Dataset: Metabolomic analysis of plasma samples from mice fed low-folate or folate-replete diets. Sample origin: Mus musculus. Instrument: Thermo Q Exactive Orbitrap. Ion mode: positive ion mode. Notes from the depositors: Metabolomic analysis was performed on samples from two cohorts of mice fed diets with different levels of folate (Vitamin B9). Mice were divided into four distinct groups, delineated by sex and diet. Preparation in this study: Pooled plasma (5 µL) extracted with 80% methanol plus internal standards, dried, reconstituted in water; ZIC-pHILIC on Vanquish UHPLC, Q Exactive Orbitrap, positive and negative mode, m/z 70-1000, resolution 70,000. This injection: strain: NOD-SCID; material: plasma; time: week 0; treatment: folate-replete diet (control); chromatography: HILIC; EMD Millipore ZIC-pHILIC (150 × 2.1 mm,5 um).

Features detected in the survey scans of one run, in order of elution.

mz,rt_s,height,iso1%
292.908,1060,1.4e5,-
250.892,1060,1.4e5,-
290.884,1062,1.9e5,-
374.857,1062,1.3e5,-
308.886,1062,1.1e5,-
356.856,1062,8.8e4,-
405.199,1065,3.5e5,-
135.060,1066,7.8e4,-
228.007,1068,1.1e5,-
888.737,1069,1.1e5,-
103.955,1069,1.1e5,-
817.720,1070,2.1e5,-
833.784,1070,1.6e5,-
128.947,1071,7.0e5,-
678.768,1071,3.8e5,-
250.177,1071,1.3e5,-
252.025,1072,5.3e5,-
128.945,1072,3.1e5,-
959.756,1072,1.2e5,-
256.059,1073,3.1e5,-
208.191,1073,1.9e5,-
709.782,1073,1.7e5,-
219.174,1073,1.1e5,-
107.070,1073,1.1e5,-
447.347,1073,1.0e5,-
128.916,1075,4.5e5,-
158.087,1075,4.0e5,-
187.126,1075,3.8e5,-
420.318,1075,2.7e5,-
539.847,1075,2.6e5,-
731.752,1075,2.5e5,-
784.734,1075,2.0e5,-
111.055,1075,1.8e5,-
74.068,1075,1.7e5,-
317.997,1075,1.5e5,-
123.055,1075,1.4e5,-
87.044,1075,1.2e5,-
171.099,1076,7.2e5,-
541.820,1076,4.0e5,-
822.792,1076,3.7e5,-
234.905,1076,2.9e5,-
234.927,1076,2.6e5,-
235.128,1076,2.3e5,-
791.792,1076,2.2e5,-
749.800,1076,1.8e5,-
976.665,1076,1.7e5,-
751.772,1076,1.6e5,-
848.717,1076,1.4e5,-
855.764,1076,1.4e5,-
214.028,1076,1.2e5,-
275.031,1076,9.1e4,-
636.792,1077,8.9e5,-
698.791,1077,6.4e5,-
625.785,1077,3.6e5,-
826.738,1077,3.4e5,-
928.758,1077,2.7e5,-
623.827,1077,2.7e5,-
696.819,1077,2.6e5,-
393.864,1077,2.4e5,-
550.838,1077,2.4e5,-
645.810,1077,2.2e5,-
727.819,1077,2.1e5,-
954.681,1077,2.0e5,-
169.980,1077,1.7e5,-
413.266,1077,1.6e5,-
362.023,1077,1.4e5,-
910.722,1077,1.3e5,-
420.867,1078,9.4e5,-
676.809,1078,8.4e5,-
764.736,1078,6.6e5,-
548.865,1078,5.0e5,-
605.792,1078,4.7e5,-
581.837,1078,3.7e5,-
526.883,1078,3.6e5,-
634.819,1078,3.1e5,-
742.755,1078,3.0e5,-
561.828,1078,3.0e5,-
519.838,1078,3.0e5,-
800.810,1078,2.8e5,-
202.180,1078,2.6e5,-
729.791,1078,2.4e5,-
917.765,1078,2.3e5,-
497.855,1078,2.2e5,-
740.783,1078,2.1e5,-
780.800,1078,2.1e5,-
948.765,1078,1.6e5,-
601.847,1078,1.6e5,-
771.782,1078,1.4e5,-
866.756,1078,1.4e5,-
268.893,1078,1.4e5,-
84.963,1078,1.3e5,-
528.856,1078,1.3e5,-
199.181,1078,1.2e5,-
286.928,1078,1.2e5,-
398.884,1079,5.7e5,-
212.936,1079,5.7e5,-
632.846,1079,5.6e5,-
720.774,1079,5.2e5,-
698.765,1079,5.0e5,-
213.110,1079,4.8e5,-
906.775,1079,4.3e5,-
718.801,1079,3.6e5,-
782.774,1079,3.6e5,-
760.791,1079,3.5e5,-
466.841,1079,3.0e5,-
665.819,1079,2.7e5,-
822.737,1079,2.5e5,-
477.846,1079,2.4e5,-
884.792,1079,2.2e5,-
464.857,1079,2.1e5,-
466.856,1079,2.1e5,-
656.801,1079,2.1e5,-
707.810,1079,2.0e5,-
824.764,1079,2.0e5,-
285.029,1079,1.9e5,-
643.837,1079,1.7e5,-
932.701,1079,1.6e5,-
554.813,1079,1.6e5,-
968.774,1079,1.5e5,-
694.845,1079,1.2e5,-
939.746,1079,8.6e4,-
570.846,1080,9.3e5,-
654.828,1080,7.6e5,-
380.899,1080,5.7e5,-
716.828,1080,4.2e5,-
738.810,1080,4.1e5,-
711.755,1080,3.5e5,-
435.855,1080,3.2e5,-
804.756,1080,2.9e5,-
413.860,1080,2.7e5,-
612.837,1080,2.6e5,-
950.738,1080,2.6e5,-
837.715,1080,2.4e5,-
274.898,1080,2.3e5,-
180.964,1080,2.1e5,-
128.963,1080,2.1e5,-
835.754,1080,1.9e5,-
274.789,1080,1.1e5,-
193.081,1080,9.8e4,-
128.993,1082,5.2e5,-
499.828,1082,4.4e5,-
128.961,1082,3.4e5,-
553.814,1082,2.6e5,-
886.762,1082,2.5e5,-
687.800,1082,2.5e5,-
603.820,1082,2.4e5,-
572.805,1082,2.3e5,-
864.782,1082,2.1e5,-
667.792,1082,1.8e5,-
583.810,1082,1.7e5,-
685.828,1082,1.7e5,-
802.782,1082,1.6e5,-
137.106,1082,1.5e5,-
659.777,1082,1.4e5,-
813.773,1082,1.4e5,-
121.966,1082,1.4e5,-
897.754,1082,1.4e5,-
965.674,1082,1.2e5,-
135.060,1082,8.0e4,-
296.051,1083,4.1e5,-
844.773,1083,3.2e5,-
870.700,1083,2.8e5,-
165.114,1083,1.5e5,-
149.117,1084,8.8e5,11
128.991,1084,5.4e5,-
875.773,1084,1.9e5,-
90.063,1084,1.5e5,-
848.718,1084,1.4e5,-
253.059,1084,1.4e5,-
990.755,1084,1.2e5,-
251.000,1084,9.0e4,-
173.154,1086,2.6e5,-
250.178,1086,1.2e5,-
194.115,1087,3.8e5,-
140.972,1087,2.0e5,-
316.188,1087,9.4e4,-
135.096,1090,1.4e5,-
128.950,1092,2.7e5,-
84.911,1092,1.3e5,-
219.174,1092,1.1e5,-
172.153,1092,8.9e4,-
212.105,1093,9.6e4,-
228.007,1094,3.6e5,-
182.949,1094,1.1e5,-
331.002,1094,8.3e4,-
620.819,1094,7.6e4,-
536.837,1096,1.9e5,-
576.829,1096,1.1e5,-
189.113,1096,8.9e4,-
80.049,1096,7.5e4,-
258.936,1097,7.3e5,-
324.908,1097,5.7e5,-
430.872,1097,3.4e5,-
152.972,1097,1.7e5,-
408.890,1097,8.3e4,-
112.980,1098,8.6e5,-
192.965,1098,2.3e5,-
470.865,1098,2.1e5,-
642.801,1098,1.4e5,-
218.944,1098,8.4e4,-
414.898,1098,8.2e4,-
364.900,1099,3.8e5,-
502.813,1099,2.5e5,-
674.747,1099,1.4e5,-
334.874,1099,1.0e5,-
396.848,1100,4.2e5,-
568.784,1100,1.9e5,-
135.107,1100,1.4e5,-
608.777,1100,1.2e5,-
524.821,1100,1.0e5,-
330.876,1100,7.4e4,-
250.892,1102,8.2e5,-
184.920,1102,3.1e5,-
462.820,1102,3.1e5,-
348.927,1102,1.1e5,-
440.838,1102,1.0e5,-
266.152,1102,9.0e4,-
290.884,1103,9.4e5,-
356.856,1103,6.0e5,-
146.926,1103,4.3e5,-
138.919,1103,1.7e5,-
584.758,1103,1.4e5,-
242.963,1103,1.2e5,-
652.766,1103,9.4e4,-
268.902,1103,7.9e4,-
272.033,1103,7.4e4,-
194.118,1104,1.4e5,-
141.110,1104,9.4e4,-
78.956,1105,6.1e5,-
478.794,1105,2.4e5,-
173.058,1105,1.5e5,-
266.866,1106,5.8e5,-
306.858,1106,5.8e5,-
372.830,1106,4.2e5,-
412.822,1106,3.1e5,-
200.894,1106,2.3e5,-
224.913,1106,1.5e5,-
600.732,1106,1.2e5,-
292.882,1106,8.4e4,-
518.787,1108,1.5e5,-
229.120,1108,1.3e5,-
210.089,1108,1.2e5,-
94.930,1110,8.9e5,-
444.770,1110,1.4e5,-
96.928,1110,1.4e5,-
390.801,1110,8.7e4,-
162.900,1111,6.2e5,-
322.832,1111,3.9e5,-
388.803,1111,3.1e5,-
494.768,1111,2.1e5,-
298.813,1111,2.0e5,-
245.979,1111,1.7e5,-
374.828,1111,9.9e4,-
216.868,1111,9.7e4,-
198.923,1112,4.0e5,-
428.796,1112,2.5e5,-
616.705,1112,9.8e4,-
130.159,1112,9.0e4,-
178.873,1114,3.5e5,-
324.830,1114,1.0e5,-
332.162,1114,9.9e4,-
218.103,1115,1.4e5,-
534.761,1115,1.1e5,-
284.837,1115,1.0e5,-
308.856,1115,1.0e5,-
268.864,1115,9.2e4,-
472.786,1115,8.4e4,-
488.760,1115,8.0e4,-
288.007,1115,7.6e4,-
550.735,1115,7.6e4,-
252.049,1116,7.7e5,-
251.054,1116,6.8e5,-
421.173,1116,3.2e5,-
338.806,1116,2.1e5,-
404.777,1116,1.8e5,-
510.742,1116,1.6e5,-
232.040,1116,8.3e4,-
526.716,1116,8.0e4,-
282.839,1117,4.0e5,-
160.967,1117,9.6e4,-
203.223,1120,1.2e5,-
429.240,1120,1.0e5,-
195.123,1121,7.6e4,-
277.095,1122,8.2e4,-
251.000,1122,8.2e4,-
103.955,1123,1.2e5,-
171.138,1123,1.1e5,-
135.143,1123,8.4e4,-
151.097,1123,8.4e4,-
192.131,1123,7.6e4,-
202.918,1128,7.8e4,-
135.107,1129,1.5e5,-
138.055,1129,1.1e5,-
212.081,1129,9.1e4,-
213.094,1132,1.8e5,-
135.096,1132,1.2e5,-
74.096,1132,1.0e5,-
461.139,1132,9.5e4,-
102.091,1136,7.7e4,-
135.097,1137,1.1e5,-
212.176,1137,1.1e5,-
156.138,1139,8.8e4,-
218.896,1140,9.2e4,-
181.939,1142,8.1e4,-
135.107,1143,1.3e5,-
97.040,1143,8.3e4,-
209.069,1144,1.2e5,-
205.086,1144,1.2e5,-
212.081,1145,1.2e5,-
277.199,1146,7.4e4,-
168.069,1148,4.0e5,-
234.918,1148,3.1e5,-
390.877,1148,1.0e5,-
290.087,1148,7.7e4,-
107.070,1150,1.2e5,-
91.075,1150,7.7e4,-
142.086,1150,7.5e4,-
135.096,1151,1.4e5,-
257.149,1151,1.3e5,-
217.107,1152,1.2e5,-
462.146,1155,8.0e4,-
95.060,1157,8.6e5,-
109.101,1157,1.8e5,-
384.221,1157,8.3e4,-
434.334,1159,8.5e4,-
186.124,1161,1.4e5,-
166.975,1161,9.3e4,-
172.133,1162,7.6e5,12
139.050,1163,1.2e5,-
125.107,1165,8.9e4,-
186.944,1166,1.5e5,-
268.893,1166,9.5e4,-
164.930,1167,8.5e4,-
88.076,1168,7.2e5,-
212.081,1168,1.0e5,-
164.067,1168,8.4e4,-
213.094,1169,2.3e5,-
329.005,1169,2.1e5,-
212.015,1169,1.3e5,-
313.176,1169,1.2e5,-
128.071,1169,1.1e5,-
202.922,1171,2.1e5,-
212.033,1171,1.7e5,-
97.991,1171,1.5e5,-
673.229,1171,1.2e5,-
208.155,1171,7.8e4,-
378.874,1172,8.3e4,-
212.103,1175,2.1e5,-
233.915,1175,1.0e5,-
278.903,1175,9.4e4,-
162.076,1177,7.4e4,-
136.950,1178,8.7e4,-
218.949,1178,8.0e4,-
123.040,1179,2.1e5,-
197.017,1179,1.4e5,-
96.957,1179,8.0e4,-
212.106,1180,3.1e5,-
212.087,1180,2.7e5,-
126.103,1180,1.7e5,-
135.107,1180,1.4e5,-
172.116,1180,1.4e5,-
154.044,1180,1.1e5,-
115.095,1180,7.6e4,-
155.107,1182,2.9e5,-
212.081,1182,1.5e5,-
249.185,1182,9.1e4,-
202.069,1182,8.1e4,-
163.075,1182,7.4e4,-
95.060,1183,9.0e5,-
274.944,1183,1.9e5,-
352.921,1183,1.5e5,-
212.178,1183,1.5e5,-
297.960,1183,1.4e5,-
135.096,1183,1.2e5,-
74.060,1183,1.1e5,-
149.060,1183,1.0e5,-
143.040,1184,3.2e5,-
158.154,1184,2.0e5,-
274.994,1184,9.7e4,-
126.055,1184,8.0e4,-
139.018,1184,7.6e4,-
239.139,1185,4.9e5,17
400.244,1185,1.7e5,-
193.134,1185,1.2e5,-
170.118,1185,7.5e4,-
304.899,1186,8.7e4,-
296.926,1188,2.1e5,-
120.024,1188,1.4e5,-
212.109,1188,1.4e5,-
173.117,1188,9.9e4,-
873.277,1188,8.5e4,-
151.112,1188,7.3e4,-
257.968,1190,9.1e4,-
152.047,1191,3.0e5,-
375.903,1191,7.3e4,-
365.207,1192,1.7e5,-
873.135,1192,8.5e4,-
405.199,1194,3.4e5,-
212.012,1194,1.2e5,-
226.180,1194,8.7e4,-
